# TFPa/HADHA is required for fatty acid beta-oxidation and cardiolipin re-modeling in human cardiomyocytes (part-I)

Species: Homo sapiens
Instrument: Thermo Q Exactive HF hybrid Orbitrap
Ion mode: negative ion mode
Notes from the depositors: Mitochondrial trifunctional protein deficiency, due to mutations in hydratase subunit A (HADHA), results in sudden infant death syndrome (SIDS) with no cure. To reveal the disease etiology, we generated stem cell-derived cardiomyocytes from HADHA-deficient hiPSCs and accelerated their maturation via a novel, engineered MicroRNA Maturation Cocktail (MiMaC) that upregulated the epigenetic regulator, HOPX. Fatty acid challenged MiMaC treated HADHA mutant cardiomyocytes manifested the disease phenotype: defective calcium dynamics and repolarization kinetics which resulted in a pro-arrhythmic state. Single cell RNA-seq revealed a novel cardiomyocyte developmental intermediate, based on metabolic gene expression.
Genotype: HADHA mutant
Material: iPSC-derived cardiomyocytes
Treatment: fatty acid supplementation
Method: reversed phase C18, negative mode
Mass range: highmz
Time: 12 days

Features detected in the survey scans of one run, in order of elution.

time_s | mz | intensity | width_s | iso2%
294 | 1566.1581 | 5.6e4 | 2 | -
294 | 1666.1228 | 2.6e4 | 2 | -
294 | 1971.9056 | 1.7e5 | 5 | -
294 | 1972.4080 | 1.4e5 | 3 | 11
294 | 1603.1237 | 3.5e4 | 3 | -
294 | 1682.1424 | 2.4e4 | 2 | -
294 | 1756.1672 | 2.3e4 | 2 | 67
294 | 1554.0894 | 1.3e5 | 3 | -
294 | 1602.1481 | 9.9e4 | 4 | -
294 | 1516.1472 | 6.5e4 | 3 | 44
294 | 1706.1515 | 6.4e4 | 8 | 70
294 | 1631.1339 | 4.3e4 | 3 | -
294 | 1532.0766 | 3.1e4 | 3 | -
294 | 1505.0752 | 1.7e5 | 4 | -
294 | 1984.9150 | 1.5e5 | 3 | 16
294 | 1985.4162 | 1.4e5 | 2 | -
294 | 1446.0642 | 7.4e4 | 5 | -
294 | 1692.1387 | 2.9e4 | 3 | 73
295 | 1285.8147 | 3.8e4 | 4 | 50
295 | 1625.4090 | 2.2e4 | 3 | -
295 | 1947.4024 | 1.6e5 | 4 | -
295 | 1282.0095 | 2.5e4 | 1 | -
295 | 1700.1862 | 2.4e4 | 4 | 67
295 | 1624.9033 | 2.3e4 | 2 | -
295 | 1921.8938 | 1.6e5 | 4 | -
295 | 1921.3898 | 1.6e5 | 3 | -
295 | 1656.1408 | 8.3e4 | 4 | 60
295 | 1482.0703 | 6.4e4 | 8 | -
295 | 1580.6289 | 4.2e4 | 3 | -
295 | 1432.0435 | 4.1e4 | 5 | -
295 | 1519.1531 | 2.3e4 | 3 | -
295 | 1583.1661 | 2.1e4 | 2 | -
296 | 1555.6201 | 6.0e4 | 2 | -
296 | 1895.8777 | 3.8e4 | 5 | -
296 | 1573.8942 | 3.1e4 | 3 | -
296 | 1914.9065 | 2.2e4 | 2 | -
296 | 1575.3847 | 3.2e4 | 2 | -
296 | 1914.4070 | 2.5e4 | 2 | -
297 | 1533.1643 | 8.3e4 | 2 | -
297 | 1530.6102 | 6.8e4 | 2 | -
297 | 1431.0441 | 4.3e4 | 5 | -
297 | 1553.0837 | 3.2e4 | 4 | -
297 | 1324.0393 | 2.1e4 | 2 | -
297 | 1568.0883 | 1.5e5 | 3 | -
297 | 1546.3393 | 2.1e4 | 3 | -
298 | 1922.8987 | 1.2e5 | 5 | 16
298 | 1923.3994 | 9.3e4 | 3 | -
298 | 1399.9382 | 5.0e4 | 3 | -
298 | 1778.7218 | 3.0e4 | 2 | -
299 | 1589.0948 | 1.3e5 | 3 | 69
299 | 1299.7778 | 7.7e4 | 3 | 29
299 | 1450.0228 | 7.6e4 | 3 | 39
299 | 1449.1023 | 6.2e4 | 3 | -
299 | 1500.2996 | 6.0e4 | 2 | -
299 | 1564.0768 | 5.9e4 | 2 | -
299 | 1583.1140 | 4.9e4 | 5 | -
299 | 1792.2296 | 4.9e4 | 2 | -
299 | 1792.7309 | 4.9e4 | 2 | -
299 | 1499.8495 | 4.7e4 | 2 | -
299 | 1552.0439 | 4.6e4 | 1 | -
299 | 1398.0019 | 4.4e4 | 2 | -
299 | 1937.4097 | 3.8e4 | 3 | -
299 | 1682.1527 | 3.3e4 | 3 | -
299 | 1640.1260 | 3.3e4 | 2 | -
299 | 1993.2840 | 2.7e4 | 2 | -
299 | 1476.1285 | 2.1e4 | 2 | -
299 | 1412.9394 | 5.1e4 | 2 | -
299 | 1512.0449 | 2.3e4 | 2 | -
300 | 1594.1039 | 1.6e5 | 3 | -
300 | 1948.9134 | 1.1e5 | 3 | -
300 | 1948.4125 | 1.0e5 | 5 | 25
300 | 1470.0506 | 7.1e4 | 3 | -
300 | 1247.7996 | 4.4e4 | 3 | -
300 | 1458.0564 | 4.0e4 | 3 | 37
300 | 1616.1162 | 3.3e4 | 3 | -
300 | 1662.1721 | 3.1e4 | 2 | 53
300 | 1569.6356 | 2.1e4 | 2 | -
300 | 1469.1095 | 2.1e4 | 2 | -
300 | 1676.1848 | 1.0e5 | 3 | 56
300 | 1652.1770 | 9.5e4 | 7 | -
300 | 1960.9205 | 9.1e4 | 2 | -
300 | 1481.0660 | 7.9e4 | 8 | -
300 | 1637.1551 | 5.6e4 | 4 | 31
300 | 1708.1757 | 4.8e4 | 2 | 57
300 | 1973.4207 | 4.8e4 | 2 | 26
300 | 1973.9207 | 3.9e4 | 3 | 38
300 | 1362.9374 | 3.6e4 | 4 | 39
300 | 1694.1562 | 2.8e4 | 3 | 75
300 | 1671.0899 | 2.5e4 | 1 | -
300 | 1559.1212 | 9.9e4 | 3 | -
301 | 1617.1115 | 2.3e4 | 3 | -
301 | 1563.1471 | 9.0e4 | 2 | -
301 | 1633.1103 | 2.3e4 | 2 | -
301 | 1487.0850 | 3.0e4 | 1 | -
302 | 1616.0967 | 3.7e4 | 3 | -
302 | 1565.0975 | 1.6e5 | 5 | 59
302 | 1440.0153 | 1.2e5 | 4 | -
302 | 1630.1021 | 1.1e5 | 5 | 56
302 | 1465.0305 | 8.8e4 | 5 | 36
302 | 1454.0217 | 8.6e4 | 3 | 45
302 | 1436.0082 | 2.7e4 | 2 | 83
302 | 1593.1082 | 2.7e4 | 2 | -
302 | 1300.0193 | 2.5e4 | 2 | 70
302 | 1553.0302 | 1.7e5 | 3 | -
302 | 1576.0507 | 9.5e4 | 3 | -
302 | 1413.9989 | 3.1e4 | 2 | -
302 | 1529.8230 | 2.9e4 | 2 | -
302 | 1261.8144 | 2.4e4 | 4 | -
303 | 1592.1057 | 2.9e4 | 2 | -
303 | 1439.0122 | 1.3e5 | 4 | -
303 | 1552.0274 | 1.2e5 | 3 | -
303 | 1253.8133 | 8.8e4 | 2 | -
303 | 1528.0599 | 4.8e4 | 2 | -
303 | 1629.1028 | 3.4e4 | 2 | -
303 | 1412.9937 | 2.9e4 | 3 | -
303 | 1442.0225 | 2.1e4 | 3 | -
303 | 1606.1020 | 1.1e5 | 4 | -
303 | 1655.1145 | 3.5e4 | 3 | -
303 | 1502.0158 | 2.9e4 | 2 | -
304 | 1564.0670 | 2.1e4 | 1 | -
304 | 1536.0596 | 1.6e5 | 3 | -
304 | 1559.0920 | 6.2e4 | 1 | -
304 | 1607.1064 | 5.1e4 | 3 | -
304 | 1471.0229 | 2.5e4 | 4 | -
304 | 1456.0692 | 2.2e4 | 1 | -
304 | 1535.0253 | 2.2e4 | 1 | -
304 | 1462.0259 | 1.5e5 | 3 | 50
304 | 1472.0721 | 1.1e5 | 8 | 49
304 | 1510.0879 | 1.1e5 | 4 | -
304 | 1494.0283 | 9.5e4 | 3 | -
305 | 1538.0651 | 1.4e5 | 2 | -
305 | 1568.1203 | 1.3e5 | 4 | -
305 | 1632.1504 | 9.5e4 | 8 | -
305 | 1430.0246 | 5.2e4 | 3 | 47
305 | 1926.9057 | 2.3e4 | 2 | -
305 | 1421.0011 | 2.1e4 | 4 | 61
305 | 1690.1656 | 4.7e4 | 3 | 64
305 | 1929.9066 | 2.8e4 | 2 | 96
306 | 1547.6241 | 3.1e4 | 2 | -
306 | 1666.1732 | 3.1e4 | 3 | -
306 | 1930.4076 | 2.8e4 | 3 | -
306 | 1346.0612 | 2.8e4 | 2 | 36
306 | 1541.6237 | 2.4e4 | 2 | -
306 | 1682.1644 | 2.1e4 | 6 | -
306 | 1586.1410 | 1.8e5 | 4 | -
306 | 1650.1686 | 1.3e5 | 3 | -
306 | 1569.1284 | 1.2e5 | 3 | -
306 | 1488.0484 | 1.0e5 | 3 | -
306 | 1560.6303 | 9.9e4 | 2 | -
306 | 1456.0512 | 8.3e4 | 3 | -
306 | 1551.6261 | 7.5e4 | 2 | 22
306 | 1618.1737 | 6.7e4 | 3 | -
306 | 1658.1684 | 6.2e4 | 3 | -
306 | 1676.1748 | 6.2e4 | 4 | 53
306 | 1573.6380 | 6.1e4 | 3 | 19
306 | 1569.6356 | 5.1e4 | 2 | 20
306 | 1493.0765 | 5.1e4 | 3 | -
306 | 1683.1789 | 4.8e4 | 3 | 65
306 | 1619.1541 | 4.5e4 | 4 | -
306 | 1460.0704 | 3.9e4 | 3 | -
306 | 1521.0421 | 3.4e4 | 1 | -
306 | 1556.6287 | 3.4e4 | 2 | 32
306 | 1709.1833 | 3.3e4 | 4 | -
306 | 1328.0499 | 3.1e4 | 2 | 39
306 | 1694.1572 | 3.1e4 | 4 | 50
306 | 1672.1601 | 2.5e4 | 8 | -
306 | 1581.6350 | 2.4e4 | 2 | 56
306 | 1973.9275 | 2.3e4 | 3 | 62
306 | 1616.1669 | 1.5e5 | 3 | -
306 | 1564.6327 | 4.5e4 | 2 | 24
306 | 1305.8029 | 3.9e4 | 4 | 31
306 | 1585.6369 | 3.6e4 | 2 | -
306 | 1296.0439 | 3.6e4 | 4 | -
306 | 1977.4252 | 2.7e4 | 3 | -
306 | 1576.6341 | 2.6e4 | 2 | -
306 | 1572.6333 | 2.3e4 | 2 | -
306 | 1973.4259 | 2.2e4 | 3 | 83
307 | 1694.1656 | 2.6e4 | 4 | 59
308 | 1620.1599 | 1.7e5 | 5 | -
308 | 1630.1397 | 1.3e5 | 5 | -
308 | 1617.1700 | 1.3e5 | 3 | -
308 | 1486.0861 | 1.2e5 | 3 | -
308 | 1536.1172 | 1.0e5 | 3 | -
308 | 1562.0729 | 8.5e4 | 2 | -
308 | 1793.2294 | 6.8e4 | 2 | -
308 | 1517.0709 | 6.0e4 | 3 | -
308 | 1544.1097 | 5.4e4 | 4 | -
308 | 1894.2915 | 4.8e4 | 3 | 68
308 | 1415.0115 | 4.2e4 | 3 | 40
308 | 1322.0603 | 4.2e4 | 3 | -
308 | 1254.7669 | 4.0e4 | 3 | 36
308 | 1459.0954 | 3.9e4 | 2 | -
308 | 1297.0479 | 3.8e4 | 3 | -
308 | 1702.1796 | 3.1e4 | 2 | -
308 | 1467.0400 | 2.9e4 | 3 | 29
308 | 1447.0179 | 2.8e4 | 1 | 44
308 | 1442.1134 | 2.4e4 | 2 | 76
308 | 1970.9254 | 2.3e4 | 3 | -
308 | 1681.1510 | 2.3e4 | 1 | -
308 | 1629.1453 | 7.5e4 | 4 | -
